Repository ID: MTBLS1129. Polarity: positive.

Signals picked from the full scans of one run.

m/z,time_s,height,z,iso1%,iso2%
218.151,300,4.0e3,-,-,-
126.989,300,3.8e3,-,-,-
255.942,300,1.5e4,-,-,-
218.913,301,3.3e4,-,-,-
362.891,301,2.6e4,-,-,-
198.940,301,1.2e4,1,9,-
316.056,301,1.1e4,-,-,-
280.099,301,8.4e3,-,-,-
345.884,301,6.2e3,-,-,-
100.113,301,3.8e3,-,-,-
214.090,301,4.1e4,1,10,-
167.012,301,1.6e4,-,-,-
158.961,301,8.1e3,-,-,-
169.045,301,5.1e3,-,-,-
256.954,301,3.4e3,-,-,-
129.978,301,3.3e3,-,-,-
627.534,301,3.3e3,-,-,-
255.945,302,1.7e4,-,-,-
282.907,302,3.6e3,-,-,-
272.257,302,7.4e3,-,-,-
156.041,302,4.4e3,-,-,-
254.249,303,4.5e3,-,-,-
239.966,304,9.6e3,-,-,-
200.236,305,2.3e4,1,12,-
282.903,306,4.1e3,-,-,-
288.291,306,2.8e4,1,16,-
184.002,306,1.0e4,-,-,-
215.158,306,1.5e4,-,-,-
491.228,306,1.0e4,1,22,49
443.233,306,6.3e3,1,26,-
318.106,306,5.2e3,1,17,45
535.205,306,5.0e3,1,23,104
255.942,309,1.5e4,-,-,-
254.249,309,3.2e3,-,-,-
348.214,310,3.5e3,-,-,-
214.252,310,7.9e3,1,18,-
348.990,310,3.5e3,-,-,-
350.988,310,3.4e3,-,-,-
282.907,311,4.0e3,-,-,-
219.899,311,3.4e3,-,-,-
134.117,312,7.2e3,-,-,-
256.299,312,4.9e3,1,19,-
288.291,313,3.5e3,1,19,-
228.267,314,3.6e3,-,-,-
230.246,314,2.4e4,1,15,-
344.281,315,5.9e3,-,-,-
219.896,315,3.7e3,-,-,-
110.008,316,9.8e3,-,-,-
238.216,316,4.7e3,-,-,-
112.978,317,1.0e4,-,-,-
82.015,317,3.5e3,-,-,-
255.942,317,1.6e4,-,-,-
174.127,319,1.0e4,1,15,-
280.263,320,1.0e4,1,18,-
209.190,321,3.4e3,-,-,-
375.198,321,3.6e3,1,24,-
324.237,322,5.9e3,1,23,-
282.903,324,3.8e3,-,-,-
453.169,325,5.1e3,1,21,-
437.193,325,1.4e4,-,-,-
415.211,325,5.7e3,-,-,-
514.320,325,3.2e3,1,33,-
346.197,327,3.7e4,1,17,2
362.172,327,4.1e3,1,27,-
429.368,327,3.2e4,1,22,4
459.465,327,2.7e4,-,-,-
476.220,327,2.4e4,1,38,7
238.109,327,1.7e4,2,23,-
325.138,327,8.6e3,1,17,-
307.127,327,7.1e3,1,17,-
159.076,327,6.6e3,-,-,-
482.324,327,5.8e3,1,26,-
521.218,327,4.7e3,1,32,-
282.907,329,3.5e3,-,-,-
337.233,329,3.2e3,-,-,-
293.210,330,6.8e3,1,18,-
395.325,330,4.8e3,1,29,-
370.294,330,4.8e3,-,-,-
298.045,331,2.2e4,-,-,-
88.953,331,1.2e4,-,-,-
280.099,331,6.6e3,-,-,-
101.950,331,6.3e3,-,-,-
345.882,331,5.5e3,-,-,-
457.231,331,6.4e3,1,25,-
169.048,331,3.9e3,-,-,-
282.903,331,3.5e3,-,-,-
302.305,331,4.2e4,1,16,-
539.207,331,1.2e4,1,20,-
531.267,332,5.0e3,-,-,-
257.975,333,3.5e3,-,-,-
258.281,333,3.8e3,-,-,-
318.301,333,1.1e4,1,18,-
272.203,334,4.8e3,1,19,-
231.907,334,4.8e3,-,-,-
239.966,334,8.9e3,-,-,-
288.200,335,2.1e4,1,16,5
455.383,336,1.1e4,1,24,5
382.315,337,9.2e3,1,20,-
175.132,337,4.8e3,1,15,-
282.907,337,3.6e3,-,-,-
256.954,337,3.1e3,-,-,-
253.629,337,4.9e3,2,24,-
468.309,338,2.8e4,1,19,3
104.107,338,5.5e3,-,-,-
357.278,339,7.7e3,1,27,-
263.198,339,4.0e3,-,-,-
239.966,340,8.4e3,-,-,-
350.255,341,5.4e3,-,-,-
228.267,343,2.1e4,1,16,-
228.270,343,2.1e4,1,16,-
284.292,344,6.8e3,-,-,-
322.271,345,7.1e3,1,22,-
264.268,345,4.0e3,-,-,-
149.059,345,3.5e3,-,-,-
300.288,345,2.4e4,-,-,-
289.139,345,2.2e4,1,14,-
252.269,345,5.0e3,1,18,-
301.295,345,4.7e3,1,20,-
452.278,347,1.4e4,1,18,-
239.966,347,8.9e3,1,18,-
452.274,347,1.4e4,1,18,-
416.339,347,4.8e3,1,24,-
516.306,348,5.1e3,1,28,-
370.357,348,3.6e3,-,-,-
266.638,348,1.2e4,2,30,-
578.277,348,3.7e3,-,-,-
242.282,349,5.8e3,1,17,-
502.292,350,1.3e4,-,-,-
255.193,350,1.3e4,-,-,-
126.989,350,3.8e3,-,-,-
257.979,350,3.1e3,-,-,-
372.309,350,3.2e4,1,18,-
299.219,351,5.4e4,1,14,2
61.008,351,5.0e3,-,-,-
304.300,351,1.5e4,1,20,-
258.278,351,8.0e3,1,19,-
277.236,351,4.1e3,-,-,-
343.245,352,1.8e4,1,17,-
321.261,352,1.0e4,1,17,-
511.157,352,1.4e4,1,25,6
527.131,352,1.0e4,-,-,-
256.299,352,4.0e3,-,-,-
526.295,353,7.3e3,-,-,-
478.291,353,5.4e3,1,29,-
302.305,354,2.9e4,1,17,-
284.292,354,7.3e3,1,18,-
502.292,354,2.4e4,1,23,4
415.353,354,1.6e4,1,22,-
361.272,354,6.1e3,1,31,-
520.341,355,2.0e4,1,22,6
279.647,355,4.6e3,-,-,-
282.903,355,3.7e3,-,-,-
544.337,356,1.5e4,1,24,5
291.646,356,4.0e3,2,45,-
291.196,356,3.2e3,-,-,-
185.114,356,3.9e3,-,-,-
442.354,357,3.5e3,1,29,-
482.324,357,1.7e4,1,22,-
282.907,358,3.7e3,-,-,-
526.293,358,1.5e4,-,-,-
370.355,358,4.1e3,-,-,-
330.129,359,3.1e3,-,-,-
603.290,359,6.7e3,-,-,-
659.246,359,4.2e3,1,32,-
643.285,359,3.3e3,1,32,-
568.338,359,1.9e4,1,28,-
303.645,359,5.1e3,2,35,-
302.213,359,3.7e3,1,23,-
398.325,360,2.5e4,1,22,-
337.270,360,3.3e3,-,-,-
478.294,360,5.0e4,1,19,-
502.292,360,4.5e4,1,21,-
479.186,360,4.5e3,-,-,-
516.243,360,4.4e3,1,25,-
500.275,360,4.0e3,-,-,-
524.271,360,3.9e3,-,-,-
504.305,360,3.1e3,-,-,-
497.197,360,3.1e3,1,26,-
258.623,360,4.5e3,-,-,-
270.625,360,3.7e3,-,-,-
541.240,361,2.5e4,-,-,-
298.045,361,2.1e4,-,-,-
318.879,361,8.4e3,-,-,-
231.910,361,6.2e3,-,-,-
273.955,361,5.3e3,-,-,-
192.942,361,3.7e3,-,-,-
558.289,361,3.7e3,-,-,-
319.196,361,3.6e3,-,-,-
81.521,361,1.7e4,-,-,-
566.318,361,7.4e3,-,-,-
104.108,361,5.2e4,1,4,-
279.647,361,3.7e4,2,29,-
542.319,361,1.9e4,1,26,-
459.355,361,1.2e4,1,23,-
604.293,361,1.1e4,1,27,7
321.622,361,5.3e3,2,40,-
292.148,361,4.7e3,2,26,-
520.575,361,4.4e3,-,-,-
271.656,361,4.2e3,2,42,-
628.290,361,3.6e3,-,-,-
